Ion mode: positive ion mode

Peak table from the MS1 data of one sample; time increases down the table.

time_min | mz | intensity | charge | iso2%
13.27 | 591.119 | 6.7e0 | - | -
13.28 | 338.282 | 3.0e1 | - | -
13.28 | 435.258 | 2.8e1 | - | -
13.28 | 101.071 | 1.4e1 | - | -
13.28 | 101.509 | 1.0e1 | - | -
13.28 | 339.279 | 6.1e0 | - | -
13.28 | 565.201 | 5.1e0 | - | -
13.29 | 140.959 | 1.6e1 | - | -
13.29 | 142.995 | 1.4e1 | - | -
13.30 | 466.282 | 1.6e1 | - | -
13.31 | 539.191 | 2.5e1 | - | -
13.31 | 541.201 | 1.4e1 | - | -
13.31 | 540.185 | 1.2e1 | - | -
13.31 | 313.917 | 7.1e0 | - | -
13.31 | 282.909 | 7.1e0 | - | -
13.32 | 302.989 | 2.4e1 | - | -
13.32 | 165.986 | 1.5e1 | - | -
13.33 | 417.252 | 3.9e1 | - | -
13.33 | 111.117 | 4.1e0 | - | -
13.34 | 243.882 | 2.6e1 | - | -
13.34 | 526.443 | 2.3e1 | - | -
13.34 | 114.019 | 7.1e0 | - | -
13.34 | 435.255 | 3.3e1 | - | -
13.34 | 491.284 | 3.0e1 | - | -
13.34 | 336.334 | 2.4e1 | - | -
13.34 | 187.994 | 8.1e0 | - | -
13.34 | 102.130 | 7.1e0 | - | -
13.35 | 242.896 | 5.1e0 | - | -
13.36 | 536.187 | 1.5e1 | - | -
13.36 | 101.009 | 8.1e0 | - | -
13.36 | 466.408 | 6.1e0 | - | -
13.36 | 112.971 | 5.1e0 | - | -
13.37 | 493.173 | 9.1e0 | - | -
13.38 | 182.970 | 3.3e1 | - | -
13.38 | 101.962 | 4.1e0 | - | -
13.39 | 140.997 | 3.3e1 | - | -
13.39 | 290.614 | 1.6e1 | - | -
13.39 | 448.260 | 2.0e1 | - | -
13.40 | 539.202 | 3.6e1 | - | -
13.40 | 145.962 | 2.3e1 | - | -
13.40 | 509.302 | 1.3e1 | - | -
13.40 | 144.988 | 1.0e1 | - | -
13.41 | 505.263 | 2.3e1 | - | -
13.41 | 100.015 | 1.8e1 | - | -
13.42 | 487.365 | 3.1e1 | - | -
13.42 | 491.276 | 2.3e1 | 1 | -
13.42 | 302.988 | 2.1e1 | - | -
13.42 | 541.180 | 1.5e1 | - | -
13.42 | 137.963 | 1.0e1 | - | -
13.42 | 167.994 | 7.1e0 | - | -
13.42 | 161.976 | 5.1e0 | - | -
13.43 | 509.288 | 1.8e1 | - | -
13.43 | 418.245 | 1.3e1 | - | -
13.43 | 196.010 | 5.1e0 | - | -
13.44 | 185.994 | 7.1e0 | - | -
13.45 | 539.191 | 2.7e1 | 1 | -
13.45 | 593.103 | 5.1e0 | - | -
13.46 | 158.967 | 3.4e1 | - | -
13.46 | 182.963 | 2.7e1 | - | -
13.46 | 128.954 | 1.0e1 | - | -
13.47 | 243.889 | 3.7e1 | - | -
13.49 | 447.266 | 3.8e1 | - | -
13.49 | 336.335 | 2.6e1 | - | -
13.49 | 113.966 | 2.3e1 | - | -
13.49 | 102.129 | 9.4e0 | - | -
13.49 | 149.025 | 8.4e0 | - | -
13.49 | 183.962 | 4.3e0 | - | -
13.49 | 108.968 | 4.1e0 | - | -
13.50 | 417.249 | 4.6e1 | - | -
13.50 | 539.202 | 3.3e1 | - | -
13.50 | 457.246 | 1.2e1 | - | -
13.50 | 114.015 | 1.1e1 | - | -
13.50 | 101.018 | 6.1e0 | - | -
13.50 | 126.977 | 6.6e0 | - | -
13.51 | 137.975 | 1.5e1 | - | -
13.51 | 101.510 | 8.1e0 | - | -
13.51 | 130.966 | 8.1e0 | - | -
13.52 | 156.986 | 7.1e0 | - | -
13.53 | 483.272 | 2.0e1 | - | -
13.55 | 112.967 | 8.6e0 | - | -
13.56 | 167.993 | 5.1e0 | - | -
13.56 | 443.340 | 2.8e1 | - | -
13.56 | 505.256 | 2.8e1 | - | -
13.56 | 165.986 | 1.8e1 | - | -
13.57 | 138.972 | 1.1e1 | - | -
13.57 | 117.963 | 1.0e1 | - | -
13.58 | 111.976 | 5.1e0 | - | -
13.58 | 188.985 | 4.4e0 | - | -
13.59 | 108.022 | 5.1e0 | - | -
13.60 | 241.884 | 2.3e1 | - | -
13.60 | 487.366 | 1.8e1 | - | -
13.60 | 421.360 | 1.0e1 | - | -
13.61 | 101.069 | 1.8e1 | - | -
13.61 | 103.962 | 5.1e0 | - | -
13.61 | 115.967 | 2.8e1 | - | -
13.61 | 145.957 | 1.8e1 | - | -
13.61 | 156.995 | 9.1e0 | - | -
13.62 | 466.262 | 1.3e1 | - | -
13.64 | 144.987 | 1.6e1 | - | -
13.64 | 100.962 | 1.2e1 | - | -
13.64 | 286.918 | 1.0e1 | - | -
13.64 | 130.970 | 6.1e0 | - | -
13.65 | 312.264 | 2.7e1 | - | -
13.65 | 537.204 | 1.4e1 | - | -
13.65 | 125.974 | 1.1e1 | - | -
13.66 | 290.616 | 1.7e1 | - | -
13.66 | 520.284 | 7.1e0 | - | -
13.66 | 497.415 | 4.1e0 | - | -
13.67 | 101.074 | 1.6e1 | - | -
13.67 | 140.961 | 8.1e0 | - | -
13.67 | 482.411 | 8.1e0 | - | -
13.67 | 600.473 | 5.1e0 | - | -
13.67 | 140.998 | 3.6e1 | - | -
13.67 | 584.471 | 9.9e0 | - | -
13.67 | 124.961 | 6.4e0 | - | -
13.67 | 376.310 | 5.1e0 | - | -
13.68 | 128.957 | 1.3e1 | - | -
13.68 | 491.167 | 1.2e1 | - | -
13.68 | 117.960 | 9.1e0 | - | -
13.69 | 491.275 | 1.9e1 | - | -
13.69 | 483.274 | 1.6e1 | - | -
13.69 | 178.991 | 7.1e0 | - | -
13.70 | 165.989 | 1.2e1 | - | -
13.70 | 178.996 | 7.1e0 | - | -
13.72 | 182.972 | 4.4e1 | - | -
13.72 | 141.985 | 4.1e1 | - | -
13.72 | 186.984 | 3.5e1 | - | -
13.72 | 138.982 | 1.2e1 | - | -
13.72 | 137.968 | 1.1e1 | - | -
13.72 | 791.586 | 4.6e0 | - | -
13.73 | 101.010 | 1.6e1 | - | -
13.73 | 101.075 | 1.2e1 | - | -
13.74 | 100.015 | 2.0e1 | - | -
13.74 | 114.020 | 1.6e1 | - | -
13.74 | 142.998 | 1.5e1 | - | -
13.74 | 113.516 | 9.1e0 | - | -
13.74 | 628.532 | 6.1e0 | - | -
13.75 | 263.238 | 2.4e1 | - | -
13.75 | 102.130 | 6.5e0 | - | -
13.76 | 280.265 | 1.4e1 | - | -
13.76 | 540.192 | 1.0e1 | - | -
13.76 | 531.378 | 6.6e0 | - | -
13.76 | 207.024 | 5.1e0 | - | -
13.77 | 364.349 | 9.1e0 | - | -
13.78 | 110.019 | 2.5e1 | - | -
13.78 | 338.357 | 1.2e1 | - | -
13.78 | 473.254 | 7.1e0 | - | -
13.80 | 465.259 | 3.2e1 | - | -
13.81 | 101.509 | 1.8e1 | - | -
13.81 | 424.376 | 8.1e0 | - | -
13.81 | 137.968 | 7.1e0 | - | -
13.83 | 790.603 | 1.6e1 | - | -
13.83 | 443.337 | 1.1e1 | - | -
13.83 | 614.483 | 1.0e1 | - | -
13.83 | 117.964 | 1.1e1 | - | -
13.84 | 102.127 | 7.5e0 | - | -
13.85 | 145.956 | 2.7e1 | - | -
13.86 | 100.013 | 1.8e1 | - | -
13.86 | 385.310 | 1.2e1 | - | -
13.87 | 245.888 | 2.1e1 | - | -
13.87 | 244.890 | 1.0e1 | - | -
13.88 | 746.555 | 1.4e1 | - | -
13.88 | 482.412 | 1.2e1 | - | -
13.89 | 141.988 | 2.9e1 | - | -
13.89 | 102.130 | 1.2e1 | - | -
13.89 | 140.956 | 1.1e1 | - | -
13.89 | 100.958 | 9.1e0 | - | -
13.89 | 101.506 | 9.1e0 | - | -
13.89 | 124.969 | 6.1e0 | - | -
13.90 | 243.889 | 4.2e1 | - | -
13.90 | 417.243 | 3.3e1 | - | -
13.90 | 223.992 | 2.8e1 | - | -
13.91 | 156.995 | 1.2e1 | - | -
13.92 | 153.967 | 7.1e0 | - | -
13.93 | 149.028 | 8.1e0 | - | -
13.94 | 186.987 | 3.8e1 | - | -
13.94 | 142.992 | 2.2e1 | - | -
13.94 | 531.401 | 6.1e0 | - | -
13.94 | 584.481 | 5.1e0 | - | -
13.94 | 286.909 | 1.1e1 | - | -
13.95 | 115.967 | 2.9e1 | - | -
13.95 | 570.448 | 1.0e1 | - | -
13.95 | 117.960 | 9.1e0 | - | -
13.96 | 183.965 | 7.1e0 | - | -
13.96 | 102.507 | 4.1e0 | - | -
13.97 | 394.347 | 1.3e1 | - | -
13.99 | 112.520 | 3.7e1 | - | -
13.99 | 101.072 | 1.7e1 | - | -
13.99 | 113.968 | 1.7e1 | - | -
13.99 | 333.297 | 5.1e0 | - | -
13.99 | 109.524 | 5.1e0 | - | -
13.99 | 103.967 | 9.1e0 | - | -
13.99 | 128.957 | 7.1e0 | - | -
14.00 | 244.892 | 1.7e1 | - | -
14.00 | 138.981 | 9.1e0 | - | -
14.00 | 421.368 | 6.1e0 | - | -
14.01 | 141.000 | 3.7e1 | - | -
14.01 | 141.955 | 2.1e1 | - | -
14.01 | 377.322 | 7.1e0 | - | -
14.04 | 101.508 | 1.0e1 | - | -
